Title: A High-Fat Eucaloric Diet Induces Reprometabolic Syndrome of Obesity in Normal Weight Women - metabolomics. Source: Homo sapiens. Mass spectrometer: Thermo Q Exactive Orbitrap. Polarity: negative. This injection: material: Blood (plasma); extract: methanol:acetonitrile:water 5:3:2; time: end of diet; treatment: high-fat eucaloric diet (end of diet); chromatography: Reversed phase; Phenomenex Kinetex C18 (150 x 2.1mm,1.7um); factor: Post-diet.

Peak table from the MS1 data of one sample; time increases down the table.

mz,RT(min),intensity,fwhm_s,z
626.875,1.42,2.8e5,5,-
370.956,1.42,2.1e5,8,1
504.916,1.42,1.6e5,7,1
438.944,1.42,1.4e5,7,-
436.928,1.42,1.3e5,7,-
368.941,1.42,1.1e5,8,-
598.880,1.42,1.1e5,5,1
666.868,1.42,7.5e4,4,-
800.828,1.42,5.3e4,3,-
732.840,1.42,5.1e4,4,-
506.932,1.42,4.5e4,7,-
612.896,1.42,4.3e4,5,-
611.870,1.42,4.2e4,3,-
592.882,1.42,4.2e4,4,-
734.855,1.42,4.0e4,4,-
680.884,1.42,3.7e4,5,-
509.888,1.42,3.3e4,3,-
543.882,1.42,3.1e4,3,-
868.816,1.42,3.0e4,3,-
584.884,1.42,2.7e4,3,-
510.898,1.42,2.2e4,2,-
645.863,1.42,2.2e4,3,-
442.895,1.42,2.0e4,4,-
570.892,1.42,1.9e4,3,-
475.895,1.42,1.9e4,2,-
546.867,1.42,1.7e4,4,-
678.868,1.42,1.7e4,4,-
468.917,1.42,1.6e4,3,-
476.903,1.42,1.3e4,3,-
149.035,1.42,1.3e4,3,-
304.948,1.42,1.3e4,3,-
694.863,1.42,2.0e5,5,-
830.839,1.42,6.1e4,6,-
524.895,1.42,4.6e4,3,-
456.907,1.42,2.4e4,6,-
728.853,1.42,2.2e4,4,-
682.843,1.42,2.2e4,3,-
652.871,1.42,1.9e4,2,-
494.911,1.42,1.7e4,3,-
463.912,1.42,1.6e4,3,-
638.879,1.42,1.1e4,3,-
426.923,1.43,2.6e4,4,-
619.857,1.43,1.7e4,2,-
588.898,1.44,3.6e5,6,1
234.981,1.44,1.6e5,14,-
640.891,1.44,1.6e5,6,-
762.851,1.44,1.5e5,4,-
572.903,1.44,1.4e5,7,-
708.879,1.44,1.4e5,6,1
656.888,1.44,1.3e5,6,1
776.866,1.44,1.2e5,5,-
318.953,1.44,6.8e4,11,-
844.854,1.44,6.4e4,5,-
724.876,1.44,4.7e4,7,-
158.990,1.44,4.5e4,6,-
806.877,1.44,4.0e4,5,-
68.994,1.44,3.7e4,15,-
606.896,1.44,3.6e4,3,-
565.895,1.44,3.6e4,4,-
434.918,1.44,3.4e4,9,-
627.879,1.44,3.3e4,6,-
898.826,1.44,3.2e4,4,-
667.877,1.44,3.2e4,5,-
846.811,1.44,2.8e4,10,-
660.866,1.44,2.7e4,5,-
366.931,1.44,2.6e4,8,-
633.883,1.44,2.6e4,4,-
502.906,1.44,2.3e4,5,-
746.855,1.44,2.3e4,4,-
675.866,1.44,2.0e4,4,-
648.886,1.44,2.0e4,3,-
166.011,1.44,1.9e4,8,-
303.972,1.44,1.9e4,5,-
735.863,1.44,1.7e4,3,-
606.873,1.44,1.7e4,2,-
690.873,1.44,1.6e4,2,-
858.869,1.45,3.4e4,5,-
792.862,1.45,2.5e4,3,-
750.867,1.45,2.4e4,3,-
912.842,1.45,3.0e4,6,-
249.964,1.46,2.1e5,12,-
518.931,1.46,7.2e4,7,-
603.918,1.46,4.3e4,7,-
682.883,1.46,3.4e4,3,-
532.947,1.46,3.2e4,7,-
820.892,1.46,3.2e4,5,-
748.869,1.46,2.1e4,4,-
607.878,1.46,1.8e4,4,-
718.863,1.46,1.8e4,3,-
93.990,1.46,1.5e4,3,-
250.965,1.47,8.1e4,12,-
452.958,1.47,6.3e4,8,-
382.956,1.47,4.1e4,8,-
794.839,1.47,1.9e4,3,-
689.887,1.47,1.8e4,4,-
616.930,1.48,3.0e5,6,1
317.952,1.48,1.7e5,12,-
166.993,1.48,1.7e5,12,-
670.903,1.48,1.6e5,6,1
316.984,1.48,1.3e5,9,-
